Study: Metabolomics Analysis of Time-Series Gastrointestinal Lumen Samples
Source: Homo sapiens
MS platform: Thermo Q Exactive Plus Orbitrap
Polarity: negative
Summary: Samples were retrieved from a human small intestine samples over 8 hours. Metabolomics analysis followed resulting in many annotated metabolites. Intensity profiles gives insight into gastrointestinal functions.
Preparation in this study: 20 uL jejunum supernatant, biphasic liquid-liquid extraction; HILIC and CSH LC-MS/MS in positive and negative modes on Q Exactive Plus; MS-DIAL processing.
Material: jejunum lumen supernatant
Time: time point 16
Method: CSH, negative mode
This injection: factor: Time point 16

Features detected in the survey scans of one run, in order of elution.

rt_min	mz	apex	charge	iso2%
1.37	265.146	1.0e5	-	-
1.37	137.827	9.3e4	-	-
1.37	143.839	9.3e4	-	-
1.38	279.231	5.7e5	-	-
1.38	473.164	4.8e5	-	-
1.38	713.394	4.3e5	1	-
1.38	817.545	3.9e5	1	-
1.38	815.529	3.8e5	1	-
1.38	397.203	2.5e5	-	-
1.38	313.216	2.3e5	-	-
1.38	143.835	1.6e5	-	-
1.39	399.199	4.0e5	1	41
1.39	215.008	1.8e5	-	-
1.39	653.372	1.7e5	-	-
1.40	524.297	8.6e5	1	-
1.40	205.158	4.5e5	-	-
1.40	558.326	2.6e5	-	-
1.40	589.320	1.7e5	-	-
1.40	239.200	8.0e5	1	-
1.40	304.208	1.8e5	-	-
1.41	636.347	6.0e5	1	-
1.41	1049.675	4.1e5	1	-
1.41	554.107	1.7e5	-	-
1.42	537.328	5.2e5	1	-
1.42	138.586	4.8e5	-	-
1.42	138.589	2.4e5	-	-
1.42	725.394	2.3e5	1	-
1.42	344.279	1.9e5	-	-
1.42	491.282	1.4e5	-	-
1.42	138.837	1.4e5	-	-
1.42	142.039	1.3e5	-	-
1.43	331.266	8.0e5	-	-
1.43	187.096	7.6e5	1	-
1.43	715.366	7.6e5	1	31
1.43	171.101	7.0e5	-	-
1.43	293.174	4.6e5	1	-
1.43	530.299	2.7e5	1	-
1.43	566.344	2.6e5	-	-
1.43	556.324	2.3e5	-	-
1.43	622.331	1.8e5	-	-
1.43	554.593	1.7e5	-	-
1.43	137.026	3.1e5	-	-
1.43	166.031	2.3e5	-	-
1.43	212.099	1.8e5	-	-
1.44	623.414	4.0e5	1	-
1.44	184.042	3.6e5	-	-
1.44	212.926	1.9e5	-	-
1.44	211.226	1.9e5	-	-
1.44	148.111	1.5e5	-	-
1.44	506.323	1.1e5	-	-
1.45	155.000	4.4e5	-	-
1.45	332.269	1.8e5	-	-
1.45	478.292	1.2e5	-	-
1.45	373.203	8.7e5	1	59
1.45	395.245	3.5e5	-	-
1.45	377.195	2.8e5	-	-
1.45	114.935	2.1e5	-	-
1.45	173.080	2.0e5	-	-
1.45	262.020	1.7e5	-	-
1.45	171.137	1.7e5	-	-
1.45	462.267	1.5e5	-	-
1.46	135.034	2.0e5	-	-
1.46	609.489	1.5e5	-	-
1.47	359.219	8.5e5	1	-
1.47	451.181	4.9e5	1	23
1.47	421.202	1.7e5	-	-
1.47	201.948	1.6e5	-	-
1.47	141.981	1.3e5	-	-
1.48	335.175	1.2e5	-	-
1.48	213.017	1.2e5	-	-
1.48	199.133	1.1e5	-	-
1.48	376.305	3.7e5	-	-
1.48	234.919	3.0e5	-	-
1.48	352.261	1.7e5	-	-
1.48	178.944	1.2e5	-	-
1.49	232.978	4.1e5	-	-
1.49	353.086	3.2e5	-	-
1.49	578.316	2.9e5	-	-
1.49	585.341	2.7e5	1	-
1.49	601.336	1.7e5	-	-
1.49	345.203	1.0e5	-	-
1.50	561.326	2.3e5	-	-
1.50	325.183	2.1e5	-	-
1.51	515.320	5.5e5	1	-
1.51	155.945	3.5e5	-	-
1.51	156.942	2.7e5	-	-
1.51	237.870	8.9e4	-	-
1.51	484.362	4.3e5	1	-
1.51	310.901	2.1e5	-	-
1.51	187.096	1.9e5	-	-
1.51	309.203	1.6e5	-	-
1.51	469.264	1.6e5	-	-
1.51	253.216	1.6e5	-	-
1.51	220.019	1.3e5	-	-
1.51	527.296	1.2e5	-	-
1.51	336.908	1.2e5	-	-
1.51	448.304	1.1e5	-	-
1.51	242.984	1.1e5	-	-
1.51	203.944	9.0e4	-	-
1.52	200.948	1.4e5	-	-
1.52	246.980	1.0e5	-	-
1.52	474.852	9.6e4	-	-
1.53	551.340	1.6e5	1	-
1.53	352.927	1.2e5	-	-
1.53	424.341	1.1e5	-	-
1.53	197.047	1.0e5	-	-
1.54	209.933	1.3e5	-	-
1.54	511.302	1.0e5	-	-
1.54	226.090	9.7e4	-	-
1.54	393.282	9.7e4	-	-
1.54	715.365	1.5e5	-	-
1.54	139.021	9.6e4	-	-
1.55	202.944	4.1e5	-	-
1.55	739.410	3.8e5	1	-
1.55	335.076	2.5e5	-	-
1.55	135.034	1.9e5	-	-
1.55	679.389	1.3e5	-	-
1.56	409.203	4.9e5	1	25
1.56	137.026	4.1e5	-	-
1.56	487.181	2.2e5	-	-
1.56	439.271	2.1e5	-	-
1.56	157.085	1.8e5	-	-
1.56	269.247	9.1e4	-	-
1.57	265.216	2.4e5	-	-
1.57	325.274	1.5e5	-	-
1.57	662.363	1.2e5	-	-
1.57	316.922	9.8e4	-	-
1.57	146.023	9.0e4	-	-
1.57	566.344	2.9e5	1	-
1.57	506.322	1.2e5	-	-
1.58	395.218	2.7e5	-	-
1.58	304.212	1.3e5	-	-
1.58	140.981	1.2e5	-	-
1.58	491.237	1.1e5	-	-
1.59	501.196	9.3e5	1	19
1.59	478.292	7.1e5	1	-
1.59	385.190	3.3e5	-	-
1.59	411.214	1.5e5	-	-
1.60	423.219	7.0e5	1	100
1.60	427.210	3.5e5	1	-
1.60	659.505	2.2e5	-	-
1.60	471.217	1.7e5	-	-
1.60	512.281	1.6e5	-	-
1.60	387.187	1.1e5	-	-
1.60	283.242	5.7e5	1	-
1.60	606.376	2.3e5	-	-
1.60	143.106	1.7e5	-	-
1.60	213.134	1.4e5	-	-
1.61	568.360	4.8e5	-	-
1.62	387.229	6.3e5	1	35
1.62	397.257	1.7e5	-	-
1.62	215.081	9.9e4	-	-
1.63	292.945	1.7e5	-	-
1.63	212.089	5.7e5	-	-
1.64	393.293	1.2e5	-	-
1.64	261.133	1.2e5	-	-
1.64	116.024	1.1e5	-	-
1.64	297.152	9.1e4	-	-
1.65	436.281	2.5e5	-	-
1.65	213.018	1.2e5	-	-
1.66	212.047	1.5e5	-	-
1.66	483.298	1.2e5	-	-
1.66	393.283	1.1e5	-	-
1.66	238.869	9.4e4	-	-
1.66	276.942	8.6e4	-	-
1.66	409.204	4.5e5	-	-
1.66	292.890	2.5e5	-	-
1.66	116.971	1.7e5	-	-
1.67	395.219	2.2e5	-	-
1.67	487.181	1.7e5	-	-
1.67	411.200	1.4e5	-	-
1.67	298.129	8.9e4	-	-
1.68	286.911	5.4e5	-	-
1.68	314.926	2.9e5	-	-
1.68	135.034	2.4e5	-	-
1.68	236.915	1.2e5	-	-
1.68	540.365	1.1e5	-	-
1.68	352.928	9.8e4	-	-
1.68	361.258	9.4e4	-	-
1.69	335.219	6.9e5	1	-
1.69	349.204	4.8e5	1	46
1.69	341.268	2.9e5	1	-
1.69	212.926	2.5e5	-	-
1.69	527.297	2.1e5	-	-
1.69	551.342	2.1e5	1	-
1.69	374.893	1.7e5	-	-
1.69	417.222	1.1e5	-	-
1.69	489.276	1.8e5	-	-
1.69	427.181	1.6e5	-	-
1.70	212.051	2.2e5	-	-
1.70	212.099	1.5e5	-	-
1.70	321.204	1.1e5	-	-
1.71	299.005	1.5e5	-	-
1.71	336.963	1.2e5	-	-
1.71	236.970	1.0e5	-	-
1.72	633.362	4.5e5	1	-
1.72	137.026	3.6e5	-	-
1.72	414.886	1.4e5	-	-
1.72	269.248	1.1e5	-	-
1.72	412.277	1.1e5	-	-
